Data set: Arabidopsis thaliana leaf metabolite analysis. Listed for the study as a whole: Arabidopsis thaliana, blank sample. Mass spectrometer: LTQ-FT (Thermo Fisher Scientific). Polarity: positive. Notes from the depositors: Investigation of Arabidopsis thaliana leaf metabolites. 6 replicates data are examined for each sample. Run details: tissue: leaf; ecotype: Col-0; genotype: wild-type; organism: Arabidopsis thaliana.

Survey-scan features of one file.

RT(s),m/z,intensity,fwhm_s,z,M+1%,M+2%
236,309.998,7.7e4,12,-,-,-
245,309.998,1.0e5,15,-,-,-
245,308.001,9.7e4,25,-,-,-
264,308.001,1.0e5,5,-,-,-
264,309.998,9.9e4,5,-,-,-
266,309.999,7.3e4,5,-,-,-
274,309.998,9.0e4,6,-,-,-
279,553.261,4.9e4,18,-,-,-
280,309.998,9.8e4,5,-,-,-
281,308.001,9.8e4,12,-,-,-
284,309.998,8.9e4,6,-,-,-
300,609.281,2.3e6,5,-,-,-
300,810.414,1.2e6,4,2,79,-
300,1102.700,1.1e6,3,-,-,-
300,265.954,2.3e5,3,-,-,-
300,611.287,1.4e5,3,-,-,-
300,818.409,8.4e4,6,-,-,-
301,1139.652,4.4e6,3,1,69,-
301,309.998,1.1e6,3,-,-,-
301,308.001,9.4e5,3,1,18,17
301,311.995,2.8e5,3,-,-,-
307,380.775,6.1e4,8,-,-,-
309,1139.654,1.3e5,4,1,64,-
309,464.736,4.3e4,9,-,-,-
311,287.162,5.7e4,12,-,-,-
312,374.809,8.0e4,6,-,-,-
312,458.770,6.1e4,8,-,-,-
312,542.732,5.9e4,5,-,-,-
312,532.703,5.6e4,4,-,-,-
312,292.846,4.3e4,6,-,-,-
313,290.847,1.5e5,6,-,-,-
313,280.819,6.3e4,5,-,-,-
313,448.741,5.3e4,4,-,-,-
313,364.780,4.3e4,4,-,-,-
318,235.181,4.3e4,4,-,-,-
322,381.079,5.3e4,5,-,-,-
322,296.066,4.3e4,6,-,-,-
325,235.181,6.1e4,4,-,-,-
325,258.110,5.0e4,6,-,-,-
330,235.181,9.2e4,15,1,17,-
330,378.035,4.8e4,16,-,-,-
336,609.280,7.5e4,11,-,-,-
336,309.998,5.2e4,17,-,-,-
336,376.038,5.2e4,13,-,-,-
340,235.181,7.7e4,3,-,-,-
346,1139.651,6.9e4,25,-,-,-
352,1123.677,8.5e4,16,-,-,-
352,235.181,7.1e4,6,-,-,-
353,1140.655,4.2e4,25,1,44,-
357,235.181,6.0e4,8,-,-,-
360,522.203,7.8e4,6,1,15,-
360,543.132,4.5e4,6,-,-,-
361,360.150,3.2e5,9,1,13,-
361,381.079,1.6e5,10,1,14,8
361,325.113,4.9e4,6,-,-,-
363,235.180,8.9e4,15,-,-,-
363,490.177,8.1e4,6,-,-,-
363,365.105,6.7e4,11,1,19,-
365,235.181,6.4e4,4,-,-,-
369,1123.677,1.1e5,6,1,72,-
369,235.181,9.6e4,4,-,-,-
369,1139.651,5.2e4,6,1,78,-
371,235.181,6.1e4,4,-,-,-
374,309.998,5.9e4,10,-,-,-
375,428.037,4.4e4,9,-,-,-
378,235.181,5.8e4,8,-,-,-
380,235.181,1.2e5,5,1,19,-
380,609.281,1.1e5,5,1,41,-
380,810.414,9.3e4,5,2,71,-
381,376.038,8.1e4,10,1,19,-
381,309.998,7.6e4,5,-,-,-
383,438.056,5.4e5,5,1,15,13
383,781.132,9.4e4,4,-,-,-
383,1101.165,6.5e4,4,-,-,-
383,344.083,5.6e4,5,-,-,-
383,348.070,4.3e4,5,-,-,-
384,358.099,6.9e5,5,1,13,9
384,795.148,2.6e5,5,1,29,20
384,875.104,1.8e5,5,1,29,21
384,358.102,8.9e4,5,-,-,-
384,785.119,7.2e4,5,-,-,-
384,675.087,5.2e4,6,-,-,-
385,599.125,4.9e5,5,1,18,13
385,1101.696,1.2e5,15,1,75,36
385,438.060,7.8e4,6,-,-,-
385,892.131,5.1e4,5,-,-,-
385,567.135,4.3e4,4,-,-,-
386,555.135,2.7e5,5,-,-,-
386,1046.330,6.4e4,6,1,53,-
387,455.082,1.2e5,10,-,-,-
388,1050.208,1.6e5,6,1,39,-
388,476.012,5.8e4,10,-,-,-
396,235.181,1.8e5,20,1,15,-
396,376.038,9.9e4,55,-,-,-
396,378.035,8.9e4,55,1,20,-
396,309.998,8.4e4,11,-,-,-
407,308.001,8.2e4,44,-,-,-
407,309.998,6.8e4,9,-,-,-
418,309.998,6.9e4,13,-,-,-
425,235.181,1.4e5,24,1,18,-
429,811.418,4.6e4,17,-,-,-
430,309.998,7.1e4,12,-,-,-
435,235.181,1.2e5,3,-,-,-
435,810.414,1.1e5,50,-,-,-
446,308.001,5.8e4,6,-,-,-
449,235.181,1.1e5,4,-,-,-
457,235.180,1.4e5,11,-,-,-
457,810.916,1.0e5,11,-,-,-
457,308.001,7.7e4,16,-,-,-
458,309.998,4.8e4,6,1,21,-
462,235.181,1.3e5,6,-,-,-
468,610.284,5.4e4,50,-,-,-
471,308.001,4.9e4,6,-,-,-
474,235.181,1.4e5,22,-,-,-
479,309.998,7.0e4,11,-,-,-
490,235.180,1.1e5,17,-,-,-
496,1139.651,4.5e4,28,1,76,-
497,235.181,9.9e4,5,-,-,-
507,235.180,1.3e5,11,-,-,-
513,235.181,1.3e5,10,-,-,-
535,1123.677,1.3e5,49,-,-,-
540,235.181,1.2e5,15,1,16,-
543,348.070,8.5e4,5,-,-,-
545,664.116,4.5e4,4,-,-,-
557,235.181,1.2e5,18,1,20,-
557,1124.681,9.2e4,82,-,-,-
563,235.181,1.3e5,18,1,15,-
571,460.038,6.5e4,12,-,-,-
571,476.011,4.7e4,11,-,-,-
572,438.056,2.4e5,9,1,13,13
572,455.082,2.1e5,9,1,13,15
572,358.099,1.7e5,9,1,11,-
572,795.148,5.7e4,7,1,25,-
573,930.078,4.4e4,10,-,-,-
574,1046.329,6.4e4,9,1,48,-
579,235.181,1.2e5,6,-,-,-
585,235.181,1.2e5,21,-,-,-
595,615.035,7.8e4,20,-,-,-
598,438.980,5.0e4,20,-,-,-
598,409.019,4.3e4,20,-,-,-
599,308.021,5.4e4,11,-,-,-
600,437.973,4.7e4,20,-,-,-
605,424.102,9.9e4,80,1,16,-
607,308.001,5.7e4,5,-,-,-
629,235.180,1.2e5,15,-,-,-
633,235.181,6.9e4,6,-,-,-
635,235.181,1.3e5,17,-,-,-
640,308.001,7.1e4,39,1,16,96
645,615.035,7.8e4,17,-,-,-
646,438.980,4.5e4,15,-,-,-
652,235.181,1.1e5,4,1,20,-
657,235.181,1.3e5,16,-,-,-
657,308.001,5.9e4,4,-,-,-
668,235.181,1.2e5,6,1,16,-
674,235.181,1.2e5,18,-,-,-
674,307.083,5.1e4,4,-,-,-
676,613.159,6.1e4,6,1,21,-
677,424.102,3.0e5,8,1,16,5
678,424.106,4.7e4,8,-,-,-
678,309.999,4.5e4,6,-,-,-
679,235.181,1.2e5,4,-,-,-
690,235.180,1.0e5,12,-,-,-
698,424.102,2.5e5,9,1,14,-
700,424.103,2.4e5,6,1,14,-
707,235.180,1.4e5,6,-,-,-
712,811.418,4.9e4,16,-,-,-
723,308.001,6.3e4,4,-,-,-
725,308.001,6.8e4,35,-,-,-
729,235.180,1.8e5,5,1,15,-
729,309.998,7.8e4,5,-,-,-
729,1139.651,4.6e4,66,-,-,-
734,235.181,1.7e5,7,-,-,-
734,309.998,8.7e4,34,-,-,-
741,235.180,1.6e5,6,-,-,-
745,376.038,1.1e5,50,1,18,87
745,308.001,8.7e4,27,1,16,-
746,235.181,2.0e5,8,1,17,-
756,235.181,1.4e5,14,1,17,-
762,235.181,1.2e5,4,-,-,-
773,235.180,1.4e5,15,1,9,-
774,309.999,4.6e4,7,-,-,-
783,235.180,1.3e5,7,-,-,-
784,309.998,7.1e4,16,-,-,-
790,235.181,1.4e5,9,1,15,-
796,309.998,6.0e4,7,-,-,-
801,235.181,1.5e5,17,-,-,-
806,309.998,6.3e4,5,-,-,-
812,309.998,7.1e4,11,-,-,-
818,235.181,1.3e5,20,1,16,-
829,235.181,1.1e5,4,-,-,-
834,235.181,1.3e5,4,-,-,-
834,378.035,8.6e4,60,-,-,-
840,235.181,1.5e5,8,1,15,-
847,235.180,1.0e5,6,-,-,-
851,376.038,1.1e5,21,-,-,-
851,309.998,6.4e4,26,-,-,-
856,235.181,1.2e5,4,-,-,-
862,235.180,1.5e5,14,1,18,-
867,235.181,1.2e5,14,-,-,-
879,235.181,1.4e5,8,1,18,-
